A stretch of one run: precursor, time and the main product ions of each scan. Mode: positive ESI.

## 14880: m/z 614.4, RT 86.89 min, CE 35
	302.2,6
	376.1,6
	429.5,6
	456.3,7
	507.4,7
	535.0,6
	554.6,6
	560.1,5
	560.9,7
	578.3,71
	595.7,12
	596.4,100
	597.3,8
	605.1,7

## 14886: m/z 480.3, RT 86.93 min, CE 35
	308.3,3
	339.3,81
	418.7,2
	419.4,6
	462.3,100

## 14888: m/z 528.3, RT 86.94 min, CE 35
	234.1,14
	244.0,13
	250.1,19
	268.2,100
	277.3,11
	298.6,13
	396.3,51
	414.3,20
	461.0,19
	469.4,17
	479.4,11
	493.2,14
	510.3,44
	525.1,15

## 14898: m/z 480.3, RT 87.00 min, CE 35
	339.4,74
	419.2,5
	462.2,100

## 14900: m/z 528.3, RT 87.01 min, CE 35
	195.0,14
	232.1,12
	250.1,24
	268.0,97
	285.5,11
	289.1,11
	294.3,14
	315.9,14
	396.2,47
	492.6,10
	510.3,100
	511.1,14
	512.4,11
	528.0,12

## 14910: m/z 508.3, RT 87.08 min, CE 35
	183.9,34
	490.4,100

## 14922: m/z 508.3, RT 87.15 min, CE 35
	184.1,35
	490.4,100

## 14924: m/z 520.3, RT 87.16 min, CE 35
	184.0,37
	400.5,3
	502.4,100

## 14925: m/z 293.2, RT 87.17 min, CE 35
	170.0,5
	171.0,6
	172.1,8
	258.2,6
	276.1,100

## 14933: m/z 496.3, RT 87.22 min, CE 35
	184.0,100
	478.4,62

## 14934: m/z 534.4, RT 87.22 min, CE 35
	355.1,5
	375.4,3
	393.4,36
	407.3,3
	425.3,2
	471.1,3
	472.6,2
	473.3,43
	475.3,4
	484.8,3
	491.3,15
	498.8,3
	516.2,100
	517.1,2

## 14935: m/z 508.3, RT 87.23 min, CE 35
	184.0,39
	421.5,2
	490.4,100

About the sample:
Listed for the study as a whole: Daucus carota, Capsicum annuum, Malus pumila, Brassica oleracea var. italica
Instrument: LTQ-FT (Thermo Fisher Scientific)
Sample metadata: organism: Brassica oleracea var. italica; isolate: KDRI2022_SE62_KP002; tissue: stalk and floret
Data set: LC-MS analysis of 15 vegetables and fruits
